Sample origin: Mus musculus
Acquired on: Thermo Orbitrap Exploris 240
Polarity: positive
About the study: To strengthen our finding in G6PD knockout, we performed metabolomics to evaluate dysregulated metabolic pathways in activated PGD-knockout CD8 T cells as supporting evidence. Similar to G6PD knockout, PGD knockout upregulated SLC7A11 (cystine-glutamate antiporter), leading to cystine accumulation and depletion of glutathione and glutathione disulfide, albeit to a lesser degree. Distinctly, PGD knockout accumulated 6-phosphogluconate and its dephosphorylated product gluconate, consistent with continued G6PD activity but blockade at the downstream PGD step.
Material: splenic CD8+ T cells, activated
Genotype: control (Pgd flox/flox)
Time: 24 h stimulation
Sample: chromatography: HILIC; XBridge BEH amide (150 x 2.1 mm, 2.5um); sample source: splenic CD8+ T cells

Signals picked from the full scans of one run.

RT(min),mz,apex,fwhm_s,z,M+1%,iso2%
12.65,170.118,5.5e5,13,1,8,-
12.65,285.106,2.1e5,17,1,12,-
12.65,132.086,2.0e5,6,-,-,-
12.65,235.913,1.8e5,59,-,-,-
12.65,192.102,5.5e4,13,-,-,-
12.65,142.047,5.2e4,27,-,-,-
12.65,299.137,4.4e4,27,-,-,-
12.65,237.911,4.2e4,33,-,-,-
12.68,247.140,3.4e5,16,1,10,-
12.68,244.094,1.4e5,13,-,-,-
12.68,263.124,1.3e5,14,-,-,-
12.68,253.000,1.1e5,24,-,-,-
12.68,163.968,6.5e4,42,-,-,-
12.68,285.122,5.9e4,23,-,-,-
12.68,121.069,4.3e4,26,-,-,-
12.68,273.106,4.3e4,14,-,-,-
12.68,172.109,4.3e4,23,-,-,-
12.68,250.002,4.3e4,25,-,-,-
12.68,210.990,4.0e4,17,-,-,-
12.68,242.999,3.8e4,24,-,-,-
12.70,245.149,2.1e5,14,1,13,-
12.70,248.006,1.1e5,25,-,-,-
12.70,238.002,5.6e4,23,-,-,-
12.70,254.999,5.6e4,23,-,-,-
12.70,195.118,4.6e4,47,-,-,-
12.70,172.985,4.4e4,13,-,-,-
12.70,403.232,4.2e4,24,-,-,-
12.70,307.087,4.1e4,20,-,-,-
12.70,172.601,4.0e4,10,-,-,-
12.73,300.169,7.0e5,30,1,11,-
12.73,196.154,1.4e5,32,-,-,-
12.73,241.000,9.5e4,20,-,-,-
12.73,294.173,7.6e4,49,-,-,-
12.73,241.184,5.1e4,57,-,-,-
12.73,246.075,4.4e4,28,-,-,-
12.75,154.059,5.5e5,13,-,-,-
12.75,170.033,2.0e5,13,-,-,-
12.75,136.048,1.6e5,14,-,-,-
12.75,298.956,7.0e4,12,-,-,-
12.75,328.200,6.4e4,24,-,-,-
12.75,285.128,5.2e4,9,-,-,-
12.75,344.195,5.2e4,13,-,-,-
12.75,345.179,4.3e4,25,-,-,-
12.75,285.117,4.2e4,11,-,-,-
12.75,158.094,3.9e4,21,-,-,-
12.77,133.074,4.9e5,13,1,5,-
12.77,185.165,2.2e5,87,1,13,-
12.77,274.106,1.4e5,30,-,-,-
12.77,236.006,1.3e5,26,-,-,-
12.77,227.658,1.2e5,13,-,-,-
12.77,176.040,9.1e4,12,-,-,-
12.77,328.233,8.4e4,63,-,-,-
12.77,310.168,6.7e4,48,-,-,-
12.77,295.099,6.6e4,12,-,-,-
12.77,235.025,6.3e4,14,-,-,-
12.77,190.144,5.8e4,60,-,-,-
12.77,302.185,4.5e4,21,-,-,-
12.77,786.164,4.1e4,6,-,-,-
12.80,166.053,4.6e5,22,1,5,4
12.80,196.064,7.3e4,22,-,-,-
12.80,158.154,4.0e4,45,-,-,-
12.82,132.081,6.4e5,6,-,-,-
12.82,178.086,4.3e5,10,1,9,-
12.82,203.139,3.1e5,4,-,-,-
12.82,302.165,2.6e5,29,1,14,13
12.82,188.103,6.6e4,10,-,-,-
12.85,197.090,4.2e5,14,1,7,-
12.85,272.138,3.4e5,28,1,13,35
12.85,164.029,2.3e5,21,-,-,-
12.85,176.029,1.6e5,26,-,-,-
12.85,204.098,1.1e5,9,-,-,-
12.85,317.069,7.3e4,20,-,-,-
12.85,173.092,7.0e4,13,-,-,-
12.85,231.091,6.7e4,39,-,-,-
12.85,305.069,5.1e4,17,-,-,-
12.85,276.101,5.1e4,29,-,-,-
12.87,188.035,2.2e5,19,-,-,-
12.87,132.063,1.3e5,16,-,-,-
12.87,359.124,1.1e5,13,-,-,-
12.87,213.063,7.3e4,15,-,-,-
12.87,430.161,5.8e4,14,-,-,-
12.87,186.149,5.4e4,14,-,-,-
12.87,216.084,4.6e4,10,-,-,-
12.87,329.069,4.2e4,20,-,-,-
12.87,216.022,4.2e4,21,-,-,-
12.90,276.144,4.3e5,7,1,11,-
12.90,162.118,2.5e5,9,1,15,38
12.90,273.122,1.9e5,39,-,-,-
12.90,281.048,1.5e5,8,-,-,-
12.90,174.160,1.3e5,42,-,-,-
12.90,162.119,1.2e5,4,-,-,-
12.90,274.153,7.6e4,28,-,-,-
12.90,188.176,7.3e4,44,-,-,-
12.90,263.038,5.3e4,12,-,-,-
12.90,257.127,4.9e4,27,-,-,-
12.90,303.149,4.8e4,42,-,-,-
12.90,297.022,4.1e4,11,-,-,-
12.90,409.200,4.0e4,35,-,-,-
12.92,217.105,3.7e5,52,1,8,-
12.92,388.254,2.7e5,64,-,-,-
12.92,158.118,2.3e5,11,1,8,-
12.92,189.087,1.6e5,8,-,-,-
12.92,165.051,1.4e5,131,-,-,-
12.92,432.280,1.1e5,59,-,-,-
12.92,275.117,7.4e4,39,-,-,-
12.92,231.111,6.7e4,28,-,-,-
12.92,428.053,6.2e4,8,-,-,-
12.92,382.200,6.1e4,18,-,-,-
12.92,666.132,5.7e4,6,-,-,-
12.92,176.111,5.4e4,21,-,-,-
12.92,269.026,4.6e4,9,-,-,-
12.92,436.342,4.1e4,32,-,-,-
12.92,304.124,4.1e4,15,-,-,-
12.94,406.071,2.8e5,8,1,13,10
12.94,163.110,1.6e5,9,-,-,-
12.94,122.081,1.5e5,15,-,-,-
12.94,190.118,1.3e5,9,-,-,-
12.94,287.110,1.2e5,6,-,-,-
12.94,324.184,8.3e4,82,-,-,-
12.94,317.148,7.3e4,24,-,-,-
12.94,332.033,6.8e4,6,-,-,-
12.94,309.092,5.4e4,5,-,-,-
12.94,194.967,5.4e4,6,-,-,-
12.94,251.185,5.1e4,59,-,-,-
12.94,476.306,4.7e4,56,-,-,-
12.94,356.978,4.7e4,5,-,-,-
12.94,420.332,4.6e4,59,-,-,-
12.94,159.970,4.2e4,35,-,-,-
12.94,237.944,3.9e4,31,-,-,-
12.96,183.074,4.8e5,8,1,6,-
12.96,178.993,4.8e5,6,-,-,-
12.96,124.024,1.2e5,63,-,-,-
12.96,305.157,1.2e5,65,1,22,-
12.96,157.975,1.1e5,37,-,-,-
12.96,177.112,1.1e5,41,-,-,-
12.96,199.048,7.7e4,8,-,-,-
12.96,334.996,5.4e4,5,-,-,-
12.96,200.975,4.6e4,5,-,-,-
12.96,286.114,4.2e4,13,-,-,-
12.96,320.033,4.1e4,6,-,-,-
12.96,451.169,3.9e4,6,-,-,-
12.98,261.131,2.5e5,174,1,13,-
12.98,120.065,4.7e4,28,-,-,-
12.98,248.113,4.3e4,5,-,-,-
13.00,144.102,6.1e5,5,1,6,-
13.00,148.097,4.5e5,6,-,-,-
13.00,376.993,2.2e5,5,-,-,-
13.00,378.990,1.3e5,5,-,-,-
13.00,333.086,1.3e5,22,-,-,-
13.00,328.057,1.2e5,12,-,-,-
13.00,486.069,1.2e5,5,-,-,-
13.00,304.060,9.3e4,5,-,-,-
13.00,333.006,7.0e4,10,-,-,-
13.00,349.008,6.9e4,7,-,-,-
13.00,223.045,6.3e4,13,-,-,-
13.00,488.066,5.8e4,5,-,-,-
13.00,219.105,5.6e4,18,-,-,-
13.00,310.026,5.5e4,7,-,-,-
13.00,389.257,5.5e4,57,-,-,-
13.00,326.041,5.4e4,5,-,-,-
13.00,395.195,5.1e4,35,-,-,-
13.03,170.117,1.4e5,10,-,-,-
13.03,288.065,1.3e5,12,-,-,-
13.03,392.193,6.7e4,8,-,-,-
13.03,164.092,6.0e4,10,-,-,-
13.05,350.015,4.5e5,6,-,-,-
13.05,502.064,3.0e5,5,-,-,-
13.05,192.024,2.1e5,10,-,-,-
13.05,148.056,2.1e5,5,-,-,-
13.05,339.077,1.9e5,9,1,14,-
13.05,504.061,1.8e5,5,-,-,-
13.05,506.060,1.1e5,5,-,-,-
13.05,129.069,3.9e4,6,-,-,-
13.07,170.042,3.4e5,10,-,-,-
13.07,317.095,1.7e5,7,-,-,-
13.07,147.072,1.6e5,4,-,-,-
13.07,506.278,7.8e4,60,-,-,-
13.07,497.068,7.7e4,6,-,-,-
13.07,480.114,4.8e4,7,-,-,-
13.07,186.087,4.7e4,21,-,-,-
13.07,279.118,4.5e4,6,-,-,-
13.07,308.091,4.4e4,7,-,-,-
13.07,129.063,3.9e4,9,-,-,-
13.09,351.033,4.4e5,6,1,11,35
13.09,264.001,4.1e5,7,1,7,39
13.09,295.113,3.0e5,7,1,16,-
13.09,268.995,2.1e5,7,-,-,-
13.09,356.027,1.8e5,6,-,-,-
13.09,503.080,1.6e5,5,-,-,-
13.09,810.133,1.6e5,6,1,24,-
13.09,227.659,1.3e5,15,-,-,-
13.09,191.980,1.3e5,11,-,-,-
13.09,131.034,1.1e5,7,-,-,-
13.09,317.083,1.0e5,9,-,-,-
13.09,149.057,1.0e5,9,-,-,-
13.09,294.129,9.7e4,6,-,-,-
13.09,279.012,9.3e4,7,-,-,-
13.09,230.051,8.2e4,9,-,-,-
13.09,355.043,7.9e4,6,-,-,-
13.09,270.994,7.7e4,9,-,-,-
